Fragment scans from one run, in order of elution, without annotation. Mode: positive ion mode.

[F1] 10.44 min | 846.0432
184.0709 7
252.2651 55
546.5580 100
548.5623 24
572.5621 12
758.5566 52
758.5994 29
827.7031 10
828.6940 10
828.8127 40

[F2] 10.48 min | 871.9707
252.2668 14
261.2193 14
265.2712 10
549.5041 27
550.4722 21
552.5022 27
572.5694 100
572.5992 14
573.4861 21
574.4814 56
574.5850 42
574.6104 14
575.4977 42
576.5205 67
598.5101 7
598.5740 14
600.5109 7
600.5939 21
600.6320 7
601.5187 75
784.5688 97
784.5917 12
784.6033 8
854.7053 17
854.8063 9
854.8311 9

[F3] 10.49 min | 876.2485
263.2367 3
265.2523 2
313.2730 2
574.4891 3
575.5018 48
576.5044 90
577.5163 46
578.5194 86
601.5172 47
602.5201 100
603.5322 5
604.5355 10
840.7482 3
858.7593 16
872.9675 2

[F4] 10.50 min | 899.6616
287.2382 14
313.2812 14
314.2746 7
339.2924 9
551.5028 43
552.5037 59
575.5015 16
576.5082 13
577.5140 76
578.5192 100
579.5394 19
599.5023 23
600.5028 35
600.5223 11
601.5156 56
602.5131 19
603.5348 58
604.5436 8
604.5564 6
625.5090 27
625.5416 10
626.5268 36
627.5402 18
628.5206 9
881.7385 6
882.7619 44
883.7287 9
883.7744 24

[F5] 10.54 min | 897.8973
88.1140 25
184.0754 20
537.5076 13
549.5007 14
550.4984 12
551.4841 17
563.5062 30
565.5072 17
573.4775 8
575.4945 14
575.5104 27
576.5009 13
576.5194 24
577.5187 19
579.5040 14
598.4987 18
598.5782 15
598.5983 24
598.6246 11
599.4887 17
600.5043 15
600.6121 50
624.5162 13
782.5583 17
810.6033 100
810.6256 34
880.7172 22
880.7812 10

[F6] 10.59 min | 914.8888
289.2542 2
339.2885 3
565.5182 4
577.5089 6
587.5002 6
589.5142 19
591.5329 25
593.5419 3
599.5002 4
601.5168 48
603.5343 19
613.5097 3
615.5307 100
617.5456 63
619.5620 4
627.5333 28
629.5522 13
632.6216 2
633.6380 2
634.6458 6
641.5472 12
856.7437 2
879.7826 5
896.8671 13
897.7891 32
911.8563 2

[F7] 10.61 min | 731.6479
59.0642 13
107.0870 5
161.1370 12
184.0682 5
184.0812 19
259.2450 4
288.2864 4
369.3554 100
370.3508 82
370.3675 27

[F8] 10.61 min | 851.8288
239.2365 2
549.4843 4
550.4880 7
551.5006 45
552.5037 67
577.5157 67
578.5186 100
579.5308 2
580.5345 5
606.5508 3
834.7596 3

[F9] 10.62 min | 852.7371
550.4869 4
551.5000 26
552.5051 60
553.5067 49
577.5158 35
578.5204 100
579.5230 98
580.5330 3
581.5383 3
607.5553 2

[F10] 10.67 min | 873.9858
184.0723 12
263.2379 18
552.5240 14
573.4870 26
574.4889 27
574.5918 72
575.4990 98
576.5018 97
576.5972 29
577.5068 21
578.5200 18
591.5292 23
594.6313 11
599.5002 36
600.5041 100
600.6014 20
601.5126 16
602.5087 9
602.5312 7
603.5261 12
616.6311 15
628.5194 7
786.5696 8
786.5997 51
855.7003 17
856.6686 9
856.7530 53
856.8553 64

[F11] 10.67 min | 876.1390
265.2512 2
575.5006 15
576.5045 12
577.5157 100
578.5189 10
579.5326 8
601.5145 5
602.5208 12
603.5319 67
605.5421 2
858.7688 2
859.7729 3

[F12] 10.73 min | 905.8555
265.2512 2
339.2921 2
575.5008 9
576.5052 17
578.5191 8
579.5203 8
580.5267 6
601.5161 6
602.5201 18
603.5243 54
604.5320 75
605.5396 100
606.5438 92
607.5544 40
608.5605 34
630.5592 3
631.5573 13
632.5668 20
634.5797 3
888.7985 14

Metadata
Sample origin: Homo sapiens
Material: plasma
Clinical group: metabolic syndrome
Time: visit 1
Dataset: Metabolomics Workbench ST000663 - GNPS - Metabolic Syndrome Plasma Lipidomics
